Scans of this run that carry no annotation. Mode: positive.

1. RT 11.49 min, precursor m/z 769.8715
117.095: 58
409.267: 47
417.266: 44
438.288: 47
446.288: 56
447.295: 45
504.331: 55
533.349: 49
679.461: 47
769.862: 999

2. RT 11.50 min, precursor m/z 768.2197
117.094: 999
157.125: 791
175.136: 902
438.289: 701
446.288: 793
504.327: 878
505.338: 762
563.376: 774
621.418: 751
720.833: 732

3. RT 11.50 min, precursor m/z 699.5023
117.095: 615
389.252: 697
409.269: 621
438.290: 770
447.294: 999
467.312: 820
505.335: 791
563.379: 717
621.419: 761
679.460: 745

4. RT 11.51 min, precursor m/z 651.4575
226.955: 689
380.247: 531
438.289: 569
467.305: 546
496.333: 822
525.350: 653
534.340: 507
621.413: 676
648.438: 741
651.450: 999

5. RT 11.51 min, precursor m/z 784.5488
117.094: 68
410.261: 54
438.287: 60
439.278: 60
467.310: 58
468.305: 75
496.331: 59
584.383: 51
737.509: 57
784.538: 999

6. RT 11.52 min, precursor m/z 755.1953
117.095: 51
424.276: 59
447.295: 52
453.296: 65
482.318: 72
511.338: 59
706.151: 77
706.488: 98
706.822: 72
755.187: 999

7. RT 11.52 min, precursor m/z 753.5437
117.094: 641
175.135: 631
409.269: 512
424.275: 587
467.311: 452
482.317: 460
706.154: 797
706.489: 999
706.822: 677
750.506: 424

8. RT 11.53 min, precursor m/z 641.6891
89.066: 34
431.284: 40
438.295: 61
447.285: 41
460.296: 47
467.311: 45
489.316: 40
554.378: 51
621.418: 37
641.683: 999

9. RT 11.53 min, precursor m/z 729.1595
706.152: 898
706.488: 999
706.822: 630
707.156: 351
707.490: 181
707.827: 52
725.500: 112
725.832: 141
726.164: 108
727.477: 46

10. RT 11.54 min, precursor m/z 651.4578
115.079: 492
382.226: 470
389.244: 485
438.287: 488
460.305: 400
467.312: 625
498.310: 496
525.353: 846
583.397: 466
648.435: 999

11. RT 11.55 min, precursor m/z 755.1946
424.275: 53
447.296: 47
453.296: 55
482.317: 59
496.333: 45
540.360: 55
706.155: 50
706.486: 67
706.820: 47
755.185: 999

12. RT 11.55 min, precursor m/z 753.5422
117.094: 710
175.135: 565
389.251: 602
419.264: 520
482.316: 583
511.337: 623
706.154: 754
706.484: 999
706.825: 681
737.502: 534

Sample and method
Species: Mus musculus
MS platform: impact
Infection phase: post
Time: day 14 post-infection
Material: feces
Extract: 50% methanol
Latitude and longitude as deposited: 32.84 N, 117.26 W
Health: Chagas disease (infected)
Treatment: Trypanosoma cruzi infection (CL+Luc)
Method: LC-MS C18 positive ESI, maXis Impact
Tags: Chagas, fecal, Trypanosoma cruzi
